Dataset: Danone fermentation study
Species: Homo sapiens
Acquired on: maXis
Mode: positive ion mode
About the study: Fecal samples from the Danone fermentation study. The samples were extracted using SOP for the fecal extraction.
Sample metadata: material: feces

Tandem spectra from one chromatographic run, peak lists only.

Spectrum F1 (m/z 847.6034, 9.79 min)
{"mass": [99.079, 157.121, 229.143, 337.105, 488.323, 802.567, 806.525, 821.558, 826.569, 827.071, 843.558, 843.970, 844.067, 844.510, 844.593, 845.087, 845.593, 847.598], "abundance": [16, 34, 15, 18, 13, 15, 16, 12, 23, 22, 55, 12, 74, 19, 96, 34, 28, 100]}

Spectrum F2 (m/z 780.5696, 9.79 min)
{"mass": [99.080, 117.091, 175.130, 233.174, 305.874, 380.245, 389.253, 409.267, 447.295, 467.312, 467.821, 496.334, 496.835, 505.335, 554.372, 737.501, 777.544, 780.566], "abundance": [95, 61, 64, 84, 59, 67, 56, 64, 100, 85, 67, 99, 63, 54, 60, 78, 54, 53]}

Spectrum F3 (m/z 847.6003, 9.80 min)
{"mass": [99.080, 157.126, 283.155, 294.221, 805.531, 808.010, 826.509, 826.570, 827.058, 827.575, 843.556, 844.060, 844.576, 844.724, 845.079, 845.599, 845.969, 846.036], "abundance": [14, 32, 16, 15, 15, 19, 16, 22, 27, 28, 58, 100, 90, 18, 55, 31, 19, 16]}

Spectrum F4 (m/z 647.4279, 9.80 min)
{"mass": [81.029, 87.046, 117.095, 175.131, 186.123, 233.173, 247.838, 267.178, 273.189, 306.210, 337.104, 338.107, 389.247, 409.262, 447.296, 475.280, 506.333, 647.427], "abundance": [5, 8, 10, 11, 7, 8, 4, 6, 6, 4, 100, 7, 4, 4, 7, 5, 4, 54]}

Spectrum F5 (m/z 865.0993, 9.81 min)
{"mass": [87.045, 117.089, 233.177, 365.141, 737.887, 795.545, 843.587, 860.915, 861.252, 861.596, 861.927, 862.117, 862.196, 862.261, 862.619, 863.120, 863.582, 865.097], "abundance": [12, 7, 7, 15, 8, 7, 8, 20, 19, 14, 12, 22, 6, 11, 13, 18, 22, 100]}

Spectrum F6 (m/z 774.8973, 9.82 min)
{"mass": [99.081, 101.096, 117.091, 157.122, 175.130, 186.124, 233.175, 247.831, 267.179, 409.269, 438.287, 447.300, 467.307, 496.330, 505.335, 525.353, 583.395, 737.506], "abundance": [79, 44, 100, 45, 78, 49, 44, 52, 87, 51, 55, 64, 71, 40, 56, 69, 60, 48]}

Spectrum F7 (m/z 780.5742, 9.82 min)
{"mass": [87.045, 99.081, 101.096, 117.092, 175.132, 389.248, 409.268, 438.793, 447.289, 467.311, 496.331, 496.833, 525.345, 554.370, 554.875, 583.399, 679.463, 737.506], "abundance": [34, 49, 37, 67, 51, 43, 73, 40, 64, 100, 39, 44, 39, 50, 37, 37, 59, 65]}

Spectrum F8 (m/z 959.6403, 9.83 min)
{"mass": [87.044, 115.074, 175.133, 203.131, 447.287, 737.500, 873.592, 936.645, 937.140, 937.637, 938.140, 955.184, 955.690, 956.952, 957.160, 957.323, 957.667, 959.641], "abundance": [14, 2, 2, 2, 1, 2, 2, 8, 5, 3, 2, 2, 4, 2, 27, 2, 35, 100]}

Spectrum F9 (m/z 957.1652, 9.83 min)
{"mass": [87.044, 117.093, 159.134, 175.133, 203.129, 345.235, 505.334, 621.420, 765.486, 873.077, 908.122, 936.639, 937.134, 937.628, 939.633, 954.687, 955.183, 957.161], "abundance": [36, 7, 7, 8, 11, 7, 8, 10, 6, 7, 6, 22, 31, 24, 7, 17, 18, 100]}

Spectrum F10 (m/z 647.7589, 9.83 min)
{"mass": [81.030, 87.044, 117.091, 186.123, 200.124, 215.147, 233.172, 305.873, 325.223, 337.105, 338.107, 429.284, 447.290, 505.328, 525.340, 645.536, 646.113, 647.762], "abundance": [8, 6, 6, 5, 7, 4, 5, 5, 3, 100, 8, 3, 8, 4, 3, 4, 3, 52]}

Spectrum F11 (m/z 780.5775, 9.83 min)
{"mass": [87.044, 99.080, 101.097, 117.090, 233.174, 383.261, 438.282, 447.293, 467.311, 467.815, 496.331, 496.832, 505.336, 525.355, 554.372, 563.379, 621.422, 737.507], "abundance": [53, 73, 73, 77, 63, 62, 65, 61, 75, 58, 70, 64, 60, 58, 67, 69, 88, 100]}

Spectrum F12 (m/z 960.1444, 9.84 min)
{"mass": [81.031, 87.045, 203.124, 341.192, 908.131, 908.624, 936.634, 937.150, 937.637, 956.184, 956.982, 957.167, 957.333, 957.509, 957.672, 957.985, 958.174, 960.142], "abundance": [2, 10, 1, 2, 2, 1, 7, 5, 3, 2, 2, 27, 2, 2, 26, 3, 18, 100]}
